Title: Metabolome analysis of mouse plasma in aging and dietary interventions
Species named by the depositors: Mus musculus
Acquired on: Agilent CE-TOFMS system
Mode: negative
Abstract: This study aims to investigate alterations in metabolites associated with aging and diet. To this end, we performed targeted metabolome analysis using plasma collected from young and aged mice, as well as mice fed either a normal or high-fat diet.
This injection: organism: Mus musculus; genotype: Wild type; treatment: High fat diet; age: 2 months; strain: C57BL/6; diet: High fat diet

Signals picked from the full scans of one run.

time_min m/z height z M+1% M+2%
11.74 119.924 7.2e3 - - -
11.74 121.496 1.7e3 - - -
11.74 92.581 1.6e3 - - -
11.75 61.090 4.0e3 - - -
11.75 120.613 3.6e3 - - -
11.75 137.043 1.8e3 - - -
11.77 121.528 1.7e3 - - -
11.77 61.673 1.6e3 - - -
11.79 58.941 4.5e3 - - -
11.79 60.419 4.4e3 - - -
11.79 61.646 1.8e3 - - -
11.79 121.740 1.5e3 - - -
11.80 60.166 6.8e3 - - -
11.80 60.519 4.0e3 - - -
11.80 121.227 2.2e3 - - -
11.82 121.458 1.8e3 - - -
11.84 92.162 5.4e3 - - -
11.84 94.015 4.5e3 - - -
11.84 194.984 1.9e3 - - -
11.85 61.874 1.6e3 - - -
11.86 58.842 4.0e3 - - -
11.86 120.773 2.8e3 - - -
11.86 60.886 2.6e3 - - -
11.86 122.036 2.4e3 - - -
11.86 61.345 2.4e3 - - -
11.87 58.941 4.6e3 - - -
11.87 96.974 2.0e3 - - -
11.88 60.437 4.3e3 - - -
11.88 682.011 4.0e3 1 37 -
11.88 120.524 3.7e3 - - -
11.88 207.011 1.6e3 - - -
11.90 60.455 4.2e3 - - -
11.90 62.028 2.8e3 - - -
11.90 118.781 1.6e3 - - -
11.91 61.454 2.2e3 - - -
11.92 121.701 1.5e3 - - -
11.94 60.112 9.1e3 - - -
11.94 194.989 1.9e3 - - -
11.95 92.458 2.2e3 - - -
11.96 144.991 2.0e3 - - -
11.96 294.982 1.6e3 - - -
11.97 60.292 5.4e3 - - -
11.98 120.173 7.3e3 - - -
11.98 60.518 4.1e3 - - -
11.99 60.338 5.1e3 - - -
11.99 58.678 4.3e3 - - -
12.00 61.117 2.9e3 - - -
12.00 60.836 2.8e3 - - -
12.01 60.207 6.5e3 - - -
12.01 58.642 3.8e3 - - -
12.01 118.053 1.8e3 - - -
12.01 118.654 1.6e3 - - -
12.02 194.984 2.2e3 - - -
12.02 61.518 1.7e3 - - -
12.04 60.908 2.5e3 - - -
12.04 123.993 1.8e3 - - -
12.05 118.895 1.7e3 - - -
12.06 92.191 4.5e3 - - -
12.06 58.740 4.2e3 - - -
12.06 60.682 3.2e3 - - -
12.06 62.028 2.4e3 - - -
12.08 92.314 3.0e3 - - -
12.09 209.030 5.0e3 - - -
12.09 144.996 1.8e3 - - -
12.09 61.701 1.6e3 - - -
12.10 60.491 4.2e3 - - -
12.11 58.937 4.7e3 - - -
12.11 60.863 2.7e3 - - -
12.11 61.591 1.7e3 - - -
12.11 94.991 1.7e3 - - -
12.12 92.336 3.1e3 - - -
12.12 152.064 2.0e3 - - -
12.14 118.110 1.8e3 - - -
12.14 682.012 1.8e3 - - -
12.15 120.275 5.3e3 - - -
12.15 118.185 2.0e3 - - -
12.16 121.785 1.5e3 - - -
12.17 123.990 2.0e3 - - -
12.17 121.509 1.7e3 - - -
12.17 121.573 1.7e3 - - -
12.18 60.166 7.0e3 - - -
12.18 60.808 2.9e3 - - -
12.18 61.596 1.6e3 - - -
12.18 121.753 1.5e3 - - -
12.18 61.829 1.5e3 - - -
12.19 120.173 7.3e3 - - -
12.19 92.626 1.5e3 - - -
12.20 60.772 2.8e3 - - -
12.20 92.548 1.8e3 - - -
12.21 59.945 7.6e3 - - -
12.23 119.988 6.5e3 - - -
12.23 254.981 5.1e3 - - -
12.25 121.438 1.8e3 - - -
12.25 118.838 1.6e3 - - -
12.26 92.133 1.0e4 - - -
12.26 60.360 5.1e3 - - -
12.26 68.998 4.4e3 - - -
12.26 94.015 4.4e3 - - -
12.26 120.696 3.1e3 - - -
12.26 77.023 2.0e3 - - -
